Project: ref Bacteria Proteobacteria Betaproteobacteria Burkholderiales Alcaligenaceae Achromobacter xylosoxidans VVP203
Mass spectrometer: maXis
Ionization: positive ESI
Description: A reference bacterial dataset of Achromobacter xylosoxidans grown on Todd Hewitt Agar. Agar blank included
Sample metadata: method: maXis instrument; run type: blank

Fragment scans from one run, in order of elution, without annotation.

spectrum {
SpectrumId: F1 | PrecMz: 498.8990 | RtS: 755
MZ | abundance %
---: | ---:
497.3613 | 14
496.3319 | 28
442.3540 | 17
433.2201 | 15
283.8089 | 14
242.2819 | 22
226.9500 | 100
184.8881 | 13
158.9617 | 27
107.9713 | 17
}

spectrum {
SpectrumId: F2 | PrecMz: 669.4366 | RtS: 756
MZ | abundance %
---: | ---:
669.4398 | 100
667.7789 | 14
667.4434 | 18
661.4240 | 16
642.4512 | 15
494.4885 | 17
311.2909 | 15
263.0475 | 14
189.0523 | 15
90.9772 | 14
}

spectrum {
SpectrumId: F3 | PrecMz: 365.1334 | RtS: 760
MZ | abundance %
---: | ---:
363.2906 | 74
363.1700 | 74
349.3191 | 74
292.2226 | 57
196.0699 | 67
194.0237 | 57
184.1913 | 58
166.1662 | 76
158.9632 | 100
95.0860 | 66
}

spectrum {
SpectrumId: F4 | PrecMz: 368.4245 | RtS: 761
MZ | abundance %
---: | ---:
368.4236 | 100
349.3134 | 5
342.9706 | 4
324.3253 | 16
237.1479 | 4
186.0576 | 4
135.0096 | 4
122.1227 | 3
106.9511 | 5
69.9535 | 4
}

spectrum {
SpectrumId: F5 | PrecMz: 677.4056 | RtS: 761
MZ | abundance %
---: | ---:
677.4052 | 100
675.4510 | 22
608.0952 | 20
500.0116 | 16
477.4113 | 16
445.3063 | 17
438.2991 | 16
292.1817 | 16
247.0266 | 17
226.9541 | 31
}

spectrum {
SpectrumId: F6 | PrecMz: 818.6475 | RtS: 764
MZ | abundance %
---: | ---:
818.6473 | 100
816.5148 | 20
815.0541 | 16
533.0652 | 15
497.2674 | 14
395.2533 | 14
229.1465 | 15
200.1264 | 14
115.0722 | 16
89.0589 | 16
}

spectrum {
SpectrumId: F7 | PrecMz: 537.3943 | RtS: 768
MZ | abundance %
---: | ---:
537.3950 | 100
311.2911 | 23
284.2912 | 20
283.3033 | 19
283.2781 | 14
282.2780 | 28
256.2657 | 21
237.0011 | 14
188.1078 | 14
107.9671 | 21
}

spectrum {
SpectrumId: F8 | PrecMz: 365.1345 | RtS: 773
MZ | abundance %
---: | ---:
363.3672 | 77
363.1533 | 82
324.3629 | 89
303.0223 | 70
298.1936 | 75
210.1286 | 67
191.1770 | 70
184.1782 | 93
166.8206 | 71
107.0830 | 100
}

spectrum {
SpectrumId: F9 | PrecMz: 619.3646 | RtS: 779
MZ | abundance %
---: | ---:
619.3608 | 100
617.4602 | 14
616.5831 | 23
573.3569 | 22
537.3978 | 20
458.8902 | 13
415.2410 | 14
267.0145 | 14
243.9396 | 13
216.9236 | 21
}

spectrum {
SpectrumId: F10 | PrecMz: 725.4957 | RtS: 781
MZ | abundance %
---: | ---:
687.4371 | 14
686.4373 | 48
685.4351 | 100
}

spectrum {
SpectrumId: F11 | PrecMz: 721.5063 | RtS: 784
MZ | abundance %
---: | ---:
685.5142 | 9
685.4374 | 100
664.4533 | 7
663.4399 | 12
607.3913 | 13
551.3378 | 11
532.3601 | 8
495.2628 | 8
423.9482 | 7
346.1444 | 6
}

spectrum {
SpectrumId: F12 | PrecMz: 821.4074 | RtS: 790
MZ | abundance %
---: | ---:
819.6611 | 17
818.6932 | 9
818.6356 | 15
687.4396 | 13
686.4369 | 56
685.4354 | 100
412.8592 | 12
161.1360 | 9
157.0883 | 9
156.1398 | 20
}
